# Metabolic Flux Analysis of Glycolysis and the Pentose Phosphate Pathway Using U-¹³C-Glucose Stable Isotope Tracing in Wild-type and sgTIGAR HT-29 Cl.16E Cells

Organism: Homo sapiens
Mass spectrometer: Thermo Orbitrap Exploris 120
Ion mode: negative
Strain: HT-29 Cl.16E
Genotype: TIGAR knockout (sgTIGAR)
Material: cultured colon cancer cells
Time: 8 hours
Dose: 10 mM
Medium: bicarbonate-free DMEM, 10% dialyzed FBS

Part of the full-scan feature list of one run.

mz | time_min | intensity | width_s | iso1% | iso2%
194.9059 | 4.65 | 4.3e5 | 4 | - | -
410.9873 | 4.65 | 3.8e5 | 4 | - | -
672.9707 | 4.65 | 2.1e5 | 3 | - | -
590.9674 | 4.65 | 1.8e5 | 4 | - | -
91.0505 | 4.65 | 5.4e5 | 7 | - | -
172.9579 | 4.65 | 4.2e5 | 2 | - | -
160.9355 | 4.65 | 3.1e5 | 4 | - | -
158.9391 | 4.65 | 2.4e5 | 14 | - | -
154.9474 | 4.65 | 6.2e5 | 4 | - | -
239.0398 | 4.66 | 1.4e6 | 3 | 6 | -
165.0404 | 4.66 | 7.4e5 | 2 | - | -
155.0655 | 4.66 | 5.2e5 | 1 | - | -
171.0064 | 4.67 | 6.2e5 | 1 | - | -
102.0560 | 4.67 | 5.8e5 | 1 | - | -
563.0112 | 4.67 | 3.9e5 | 3 | 16 | -
183.0606 | 4.67 | 2.8e5 | 3 | - | -
645.0142 | 4.67 | 2.4e5 | 2 | - | -
112.0517 | 4.67 | 5.2e5 | 9 | - | -
481.0081 | 4.67 | 5.0e5 | 3 | 13 | -
234.9989 | 4.67 | 3.4e5 | 4 | - | -
93.0458 | 4.67 | 3.0e5 | 4 | - | -
322.1133 | 4.67 | 2.9e5 | 2 | 20 | -
644.1291 | 4.67 | 2.3e5 | 3 | - | -
136.0517 | 4.67 | 1.9e5 | 5 | - | -
114.0197 | 4.68 | 1.0e6 | 1 | - | -
134.0562 | 4.68 | 7.0e5 | 1 | - | -
92.0345 | 4.68 | 3.9e5 | 7 | - | -
399.0050 | 4.68 | 3.8e5 | 3 | - | -
398.1197 | 4.68 | 1.6e6 | 3 | 14 | -
165.0405 | 4.68 | 1.0e6 | 3 | 6 | -
89.0244 | 4.68 | 5.7e5 | 4 | - | -
562.1258 | 4.68 | 4.7e5 | 3 | 16 | -
200.0678 | 4.68 | 3.3e5 | 3 | - | -
153.0282 | 4.68 | 2.7e5 | 2 | - | -
176.0441 | 4.68 | 2.6e5 | 3 | - | -
197.0220 | 4.68 | 2.3e5 | 3 | - | -
135.0299 | 4.68 | 2.3e5 | 4 | - | -
75.0088 | 4.68 | 2.2e5 | 5 | - | -
77.0155 | 4.68 | 2.2e5 | 4 | - | -
216.0238 | 4.69 | 1.7e6 | 3 | 8 | 16
170.0572 | 4.69 | 1.5e6 | 3 | - | -
480.1228 | 4.69 | 7.1e5 | 3 | 19 | -
388.1490 | 4.69 | 7.0e5 | 2 | 22 | 23
299.0972 | 4.69 | 6.8e5 | 2 | 11 | 26
737.2258 | 4.69 | 6.7e5 | 2 | 19 | -
319.0912 | 4.69 | 5.9e5 | 2 | 10 | -
288.0917 | 4.69 | 5.3e5 | 2 | - | -
139.0434 | 4.69 | 5.0e5 | 5 | - | -
213.0493 | 4.69 | 5.0e5 | 3 | - | -
137.0357 | 4.69 | 4.1e5 | 4 | - | -
253.0094 | 4.69 | 3.0e5 | 4 | - | -
912.3253 | 4.69 | 2.8e5 | 2 | - | -
819.2289 | 4.69 | 2.6e5 | 2 | 38 | -
641.0906 | 4.69 | 2.3e5 | 67 | - | -
219.0339 | 4.69 | 2.3e5 | 4 | - | -
656.1077 | 4.69 | 2.1e5 | 3 | - | -
117.0298 | 4.69 | 2.1e5 | 3 | - | -
243.0769 | 4.69 | 2.0e5 | 3 | - | -
595.2014 | 4.69 | 1.8e5 | 2 | 21 | -
245.0900 | 4.69 | 1.9e6 | 3 | 5 | -
285.0817 | 4.69 | 1.6e6 | 2 | 17 | -
114.0197 | 4.69 | 1.6e6 | 1 | 8 | 17
134.0563 | 4.69 | 1.2e6 | 2 | - | -
573.2195 | 4.69 | 1.1e6 | 2 | 21 | -
308.0978 | 4.69 | 9.5e5 | 2 | 13 | 14
171.0064 | 4.69 | 8.1e5 | 2 | - | -
152.9958 | 4.69 | 7.7e5 | 3 | - | -
287.0884 | 4.69 | 6.9e5 | 2 | - | -
319.1268 | 4.69 | 6.3e5 | 3 | 10 | -
116.0457 | 4.69 | 5.4e5 | 2 | - | -
135.0597 | 4.69 | 4.8e5 | 3 | - | -
130.0874 | 4.69 | 3.6e5 | 6 | - | -
784.1500 | 4.69 | 2.6e5 | 3 | - | -
70.0298 | 4.69 | 2.6e5 | 2 | - | -
289.0951 | 4.69 | 2.5e5 | 2 | - | -
391.1592 | 4.69 | 2.3e5 | 2 | - | -
574.1047 | 4.69 | 1.8e5 | 2 | - | -
76.0314 | 4.70 | 1.6e6 | 1 | - | -
106.0418 | 4.70 | 7.0e5 | 1 | - | -
655.2226 | 4.70 | 7.0e5 | 2 | 21 | -
95.0251 | 4.70 | 5.3e5 | 2 | - | -
203.0866 | 4.70 | 4.9e5 | 4 | - | -
78.9590 | 4.70 | 4.7e5 | 4 | - | -
168.0431 | 4.70 | 3.8e5 | 3 | - | -
299.1016 | 4.70 | 3.5e5 | 2 | - | -
830.3222 | 4.70 | 2.4e5 | 2 | - | -
257.0431 | 4.70 | 2.4e5 | 3 | - | -
253.1445 | 4.70 | 2.4e5 | 4 | - | -
275.0965 | 4.70 | 2.1e5 | 3 | - | -
293.1757 | 4.70 | 2.0e5 | 3 | - | -
272.0864 | 4.70 | 7.2e5 | 3 | 29 | 26
228.0642 | 4.70 | 4.6e5 | 2 | - | -
133.0143 | 4.70 | 3.1e5 | 4 | - | -
261.0807 | 4.70 | 1.8e6 | 2 | 28 | 16
259.0741 | 4.70 | 1.2e6 | 2 | - | -
260.0775 | 4.70 | 1.1e6 | 2 | - | -
424.5791 | 4.70 | 6.9e5 | 5 | 33 | -
168.9893 | 4.70 | 6.7e5 | 2 | - | -
427.0874 | 4.70 | 4.9e5 | 4 | 70 | -
209.1547 | 4.70 | 4.2e5 | 5 | 21 | -
